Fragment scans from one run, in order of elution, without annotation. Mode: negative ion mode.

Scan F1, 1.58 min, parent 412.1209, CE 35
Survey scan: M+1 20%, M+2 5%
very strong (above 50% of base peak)	112.985
strong (20-50%)	68.995

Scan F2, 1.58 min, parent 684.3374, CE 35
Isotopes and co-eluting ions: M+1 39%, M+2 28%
very strong (above 50% of base peak)	112.985
medium (5-20%)	201.022
weak (below 5%)	97.887, 277.894, 280.144, 471.958, 475.879, 647.220

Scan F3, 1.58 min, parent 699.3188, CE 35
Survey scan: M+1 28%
very strong (above 50% of base peak)	112.986
medium (5-20%)	123.940, 136.862, 162.858, 345.051, 457.707, 611.857, 686.406

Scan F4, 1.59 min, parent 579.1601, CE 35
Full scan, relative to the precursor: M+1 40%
very strong (above 50% of base peak)	112.985
medium (5-20%)	124.014, 124.019, 184.940, 193.118, 227.131, 236.127, 244.747, 264.746

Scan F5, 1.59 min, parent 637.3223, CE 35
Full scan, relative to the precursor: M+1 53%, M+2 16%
very strong (above 50% of base peak)	112.985
medium (5-20%)	111.935, 208.063, 211.808, 251.112, 324.825, 415.320, 532.709, 610.321

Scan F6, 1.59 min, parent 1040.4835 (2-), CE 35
very strong (above 50% of base peak)	173.409
strong (20-50%)	173.399, 994.479, 1040.484
medium (5-20%)	162.209, 191.919, 318.835, 431.945, 495.043, 808.678, 832.185, 994.026, 1247.366, 1248.426, 1391.144, 1450.445, 1454.485, 1665.376, 1731.958

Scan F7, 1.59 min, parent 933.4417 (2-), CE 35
very strong (above 50% of base peak)	173.406
strong (20-50%)	887.424, 933.447
medium (5-20%)	149.489, 186.530, 269.351, 348.254, 362.929, 409.028, 546.450, 886.950, 910.432, 929.219, 1246.484

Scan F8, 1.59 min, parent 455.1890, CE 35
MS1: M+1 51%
very strong (above 50% of base peak)	112.985
strong (20-50%)	68.995
medium (5-20%)	71.074, 71.076, 187.215, 275.267, 379.090, 391.233, 409.244, 410.749

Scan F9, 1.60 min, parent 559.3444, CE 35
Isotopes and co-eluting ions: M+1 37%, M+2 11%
very strong (above 50% of base peak)	112.985
weak (below 5%)	113.988

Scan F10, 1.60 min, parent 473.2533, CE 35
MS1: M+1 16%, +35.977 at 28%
very strong (above 50% of base peak)	112.985
strong (20-50%)	68.995

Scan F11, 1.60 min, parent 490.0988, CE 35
very strong (above 50% of base peak)	112.985
strong (20-50%)	68.995
medium (5-20%)	113.988

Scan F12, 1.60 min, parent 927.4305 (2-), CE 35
very strong (above 50% of base peak)	173.405, 881.417, 927.434
strong (20-50%)	880.934, 903.948
medium (5-20%)	193.146, 207.173, 215.980, 223.772, 257.437, 261.611, 404.923, 565.995, 627.575, 871.933, 1545.196

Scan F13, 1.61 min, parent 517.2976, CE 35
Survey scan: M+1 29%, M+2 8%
very strong (above 50% of base peak)	112.985

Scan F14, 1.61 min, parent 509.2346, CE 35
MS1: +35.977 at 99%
very strong (above 50% of base peak)	112.985, 509.236
strong (20-50%)	299.133, 303.806

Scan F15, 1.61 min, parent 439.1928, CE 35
very strong (above 50% of base peak)	112.985
strong (20-50%)	68.995
medium (5-20%)	68.935, 77.905, 107.118, 157.189, 223.119, 242.738, 284.888, 430.053

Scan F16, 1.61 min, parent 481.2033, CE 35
very strong (above 50% of base peak)	112.985
strong (20-50%)	68.995
medium (5-20%)	99.948, 155.840, 444.062, 459.993

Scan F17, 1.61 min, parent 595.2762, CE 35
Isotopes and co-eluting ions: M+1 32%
very strong (above 50% of base peak)	112.985
medium (5-20%)	84.954, 124.015, 306.881, 382.133, 549.248, 595.282

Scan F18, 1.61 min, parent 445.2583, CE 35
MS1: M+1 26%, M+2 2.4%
very strong (above 50% of base peak)	112.985
strong (20-50%)	68.995

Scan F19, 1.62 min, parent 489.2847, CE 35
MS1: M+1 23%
very strong (above 50% of base peak)	112.985
strong (20-50%)	68.995

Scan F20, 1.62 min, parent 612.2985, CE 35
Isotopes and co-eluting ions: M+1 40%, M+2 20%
very strong (above 50% of base peak)	112.985
strong (20-50%)	567.289
medium (5-20%)	113.988
weak (below 5%)	333.872, 511.048

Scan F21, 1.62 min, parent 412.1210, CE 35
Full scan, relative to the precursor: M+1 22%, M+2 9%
very strong (above 50% of base peak)	112.985
strong (20-50%)	68.995

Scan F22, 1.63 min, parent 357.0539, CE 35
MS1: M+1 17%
very strong (above 50% of base peak)	112.985
strong (20-50%)	68.995
medium (5-20%)	311.135

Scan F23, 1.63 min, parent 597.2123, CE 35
very strong (above 50% of base peak)	112.985
strong (20-50%)	551.294
medium (5-20%)	551.252
weak (below 5%)	495.251, 516.404

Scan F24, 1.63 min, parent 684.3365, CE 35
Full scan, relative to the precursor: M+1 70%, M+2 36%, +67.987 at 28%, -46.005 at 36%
very strong (above 50% of base peak)	112.985
medium (5-20%)	638.319
weak (below 5%)	370.805, 439.148, 509.449, 510.534

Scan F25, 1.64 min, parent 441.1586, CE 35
very strong (above 50% of base peak)	112.985
strong (20-50%)	68.995
weak (below 5%)	395.203

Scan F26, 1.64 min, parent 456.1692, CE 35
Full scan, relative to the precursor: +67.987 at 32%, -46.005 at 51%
very strong (above 50% of base peak)	112.985
strong (20-50%)	68.995
medium (5-20%)	410.202

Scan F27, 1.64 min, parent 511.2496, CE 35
very strong (above 50% of base peak)	112.985
strong (20-50%)	466.242

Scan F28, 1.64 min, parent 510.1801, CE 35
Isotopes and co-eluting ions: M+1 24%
very strong (above 50% of base peak)	112.985
medium (5-20%)	464.223

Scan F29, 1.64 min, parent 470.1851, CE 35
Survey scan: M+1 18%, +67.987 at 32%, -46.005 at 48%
very strong (above 50% of base peak)	112.985
strong (20-50%)	68.995, 424.218

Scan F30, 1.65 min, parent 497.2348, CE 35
very strong (above 50% of base peak)	112.985
strong (20-50%)	451.230
medium (5-20%)	170.093, 451.263, 451.326, 497.236
weak (below 5%)	153.066, 297.156

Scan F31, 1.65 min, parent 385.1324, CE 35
very strong (above 50% of base peak)	112.985
strong (20-50%)	68.995
medium (5-20%)	339.166

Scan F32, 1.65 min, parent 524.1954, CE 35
very strong (above 50% of base peak)	112.985
medium (5-20%)	478.241

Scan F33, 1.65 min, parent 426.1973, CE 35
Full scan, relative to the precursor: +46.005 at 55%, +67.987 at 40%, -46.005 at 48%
very strong (above 50% of base peak)	112.985
strong (20-50%)	68.995
medium (5-20%)	342.979
weak (below 5%)	381.189

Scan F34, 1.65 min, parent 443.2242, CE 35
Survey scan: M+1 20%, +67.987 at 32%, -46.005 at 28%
very strong (above 50% of base peak)	112.985
strong (20-50%)	68.995
medium (5-20%)	397.220
weak (below 5%)	397.184

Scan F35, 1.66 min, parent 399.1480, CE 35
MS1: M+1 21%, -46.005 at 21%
very strong (above 50% of base peak)	112.985
strong (20-50%)	68.995
medium (5-20%)	353.181

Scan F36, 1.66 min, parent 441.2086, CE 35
very strong (above 50% of base peak)	112.985
strong (20-50%)	68.995
medium (5-20%)	395.204

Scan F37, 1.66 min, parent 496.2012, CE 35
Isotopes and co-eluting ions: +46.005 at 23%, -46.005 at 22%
very strong (above 50% of base peak)	112.985
medium (5-20%)	164.071, 450.238

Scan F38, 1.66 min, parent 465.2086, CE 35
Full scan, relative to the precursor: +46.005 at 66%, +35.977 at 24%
very strong (above 50% of base peak)	112.985
strong (20-50%)	68.995
medium (5-20%)	86.908, 86.911, 88.083, 128.114, 134.120, 153.066, 184.108, 211.933, 269.162, 419.205, 465.212

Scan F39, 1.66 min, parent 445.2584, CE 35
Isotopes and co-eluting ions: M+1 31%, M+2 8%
very strong (above 50% of base peak)	112.985
strong (20-50%)	68.995
medium (5-20%)	380.975

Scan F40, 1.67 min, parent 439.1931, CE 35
very strong (above 50% of base peak)	112.985
strong (20-50%)	68.995
medium (5-20%)	393.185, 439.197
weak (below 5%)	141.066, 153.066, 170.093, 248.832

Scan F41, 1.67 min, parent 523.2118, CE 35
very strong (above 50% of base peak)	112.985, 392.975, 477.245
strong (20-50%)	447.233
medium (5-20%)	127.050, 127.963, 139.992, 142.064, 153.066, 242.902, 272.824, 296.806, 477.280

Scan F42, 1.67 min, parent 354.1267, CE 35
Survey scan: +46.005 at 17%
very strong (above 50% of base peak)	112.985
strong (20-50%)	68.995

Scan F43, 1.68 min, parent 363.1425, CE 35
very strong (above 50% of base peak)	168.989, 318.978
strong (20-50%)	118.992
medium (5-20%)	297.155
weak (below 5%)	327.166

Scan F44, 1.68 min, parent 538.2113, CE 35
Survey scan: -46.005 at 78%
very strong (above 50% of base peak)	112.985
strong (20-50%)	492.257
medium (5-20%)	120.896, 133.116, 163.871, 165.943, 168.065, 232.186, 236.104, 240.135, 245.771, 293.173, 294.181, 311.222, 363.047, 445.811, 462.225, 496.169

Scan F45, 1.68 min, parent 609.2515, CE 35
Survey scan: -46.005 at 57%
very strong (above 50% of base peak)	121.029, 277.143
strong (20-50%)	112.985, 563.295
medium (5-20%)	78.099, 81.079, 144.053, 185.105, 297.156, 318.979, 403.918, 435.670, 447.697, 533.246, 563.249

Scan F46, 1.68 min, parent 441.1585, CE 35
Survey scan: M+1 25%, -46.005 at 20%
very strong (above 50% of base peak)	112.985
strong (20-50%)	68.995, 395.204
weak (below 5%)	110.025

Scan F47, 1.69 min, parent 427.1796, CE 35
very strong (above 50% of base peak)	112.985
strong (20-50%)	68.995
medium (5-20%)	89.024, 96.960, 124.068, 321.156, 381.173, 381.213
weak (below 5%)	106.957, 115.150, 167.082, 245.926, 307.146, 329.380, 383.202

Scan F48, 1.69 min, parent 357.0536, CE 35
very strong (above 50% of base peak)	112.985, 311.171
strong (20-50%)	68.995, 311.135, 311.221
medium (5-20%)	110.024, 113.071, 127.051, 139.112, 153.066, 171.102, 199.133, 214.118, 226.155, 257.174, 267.145, 269.159, 283.176, 293.159, 293.211, 329.232
weak (below 5%)	341.665

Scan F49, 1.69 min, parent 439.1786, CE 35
very strong (above 50% of base peak)	112.985
strong (20-50%)	68.995, 277.143, 393.186
medium (5-20%)	68.997, 78.026, 112.910, 121.029, 136.966, 148.097, 293.174, 393.220, 395.200

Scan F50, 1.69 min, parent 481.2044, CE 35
very strong (above 50% of base peak)	112.985, 435.235
medium (5-20%)	106.876, 170.065, 223.187, 226.026, 237.116, 266.150, 277.142, 285.192, 435.202

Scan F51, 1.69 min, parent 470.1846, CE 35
very strong (above 50% of base peak)	112.985, 265.146, 424.219
strong (20-50%)	68.995, 380.193, 424.254
medium (5-20%)	127.051, 186.124, 226.155, 240.135, 265.131, 277.142, 380.230, 392.191

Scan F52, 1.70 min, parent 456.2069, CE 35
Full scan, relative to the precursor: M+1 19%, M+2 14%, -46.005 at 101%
very strong (above 50% of base peak)	392.975, 411.236
strong (20-50%)	112.985, 411.198
medium (5-20%)	68.995, 121.029, 147.133, 158.974, 265.147, 269.160, 277.144, 327.376

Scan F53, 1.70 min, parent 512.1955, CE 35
very strong (above 50% of base peak)	112.985, 466.233
strong (20-50%)	265.147
medium (5-20%)	123.157, 124.072, 214.943, 240.097, 308.218

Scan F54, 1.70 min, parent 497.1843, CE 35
very strong (above 50% of base peak)	451.230, 451.266, 451.327
medium (5-20%)	74.968, 108.865, 112.985, 124.053, 127.051, 153.066, 184.109, 265.146, 295.176, 323.207, 398.695, 451.199, 453.209, 469.277

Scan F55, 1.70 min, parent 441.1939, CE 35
very strong (above 50% of base peak)	112.985
strong (20-50%)	68.995, 395.204
medium (5-20%)	110.024, 132.015, 153.066, 218.921, 224.103, 228.974, 240.135, 267.145, 357.257, 392.368, 397.219

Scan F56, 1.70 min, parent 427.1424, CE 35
very strong (above 50% of base peak)	112.985, 381.213
strong (20-50%)	68.995, 265.147
medium (5-20%)	83.066, 86.045, 88.061, 110.024, 126.029, 169.062, 326.334, 353.218

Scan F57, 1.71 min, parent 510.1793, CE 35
very strong (above 50% of base peak)	265.147
strong (20-50%)	96.959, 112.985, 266.149
medium (5-20%)	105.947, 153.066, 237.115, 240.134, 267.142, 268.870, 321.160, 321.806, 355.896, 406.785, 464.227, 464.268

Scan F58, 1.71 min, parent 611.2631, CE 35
very strong (above 50% of base peak)	265.147
strong (20-50%)	158.975, 277.143, 565.312
medium (5-20%)	94.106, 99.082, 100.933, 112.985, 117.933, 121.029, 260.946, 266.150, 278.147, 283.108, 331.828, 482.220

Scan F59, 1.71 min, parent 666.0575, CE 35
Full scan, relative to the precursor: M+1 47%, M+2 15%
very strong (above 50% of base peak)	666.058
weak (below 5%)	179.009, 184.039, 221.060, 249.054, 265.146, 266.150, 358.999, 486.031, 515.044, 543.037, 620.064, 636.060, 652.055

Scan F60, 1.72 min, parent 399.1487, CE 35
very strong (above 50% of base peak)	112.985, 353.181, 353.218
strong (20-50%)	221.153, 236.104, 240.133
medium (5-20%)	71.935, 92.908, 96.959, 123.149, 127.051, 152.887, 177.026, 293.174

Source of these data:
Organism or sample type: Homo sapiens
Mass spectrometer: Obitrap ID-X Tribrid
Study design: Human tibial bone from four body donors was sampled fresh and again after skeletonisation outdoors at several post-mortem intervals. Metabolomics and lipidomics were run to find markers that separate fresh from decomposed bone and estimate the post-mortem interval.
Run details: decomposition stage: Fresh; material: tibial bone; clinical group: deceased body donor; time: 2-10 days (fresh, pre-placement); method: HILIC, negative ESI, metabolomics
Project: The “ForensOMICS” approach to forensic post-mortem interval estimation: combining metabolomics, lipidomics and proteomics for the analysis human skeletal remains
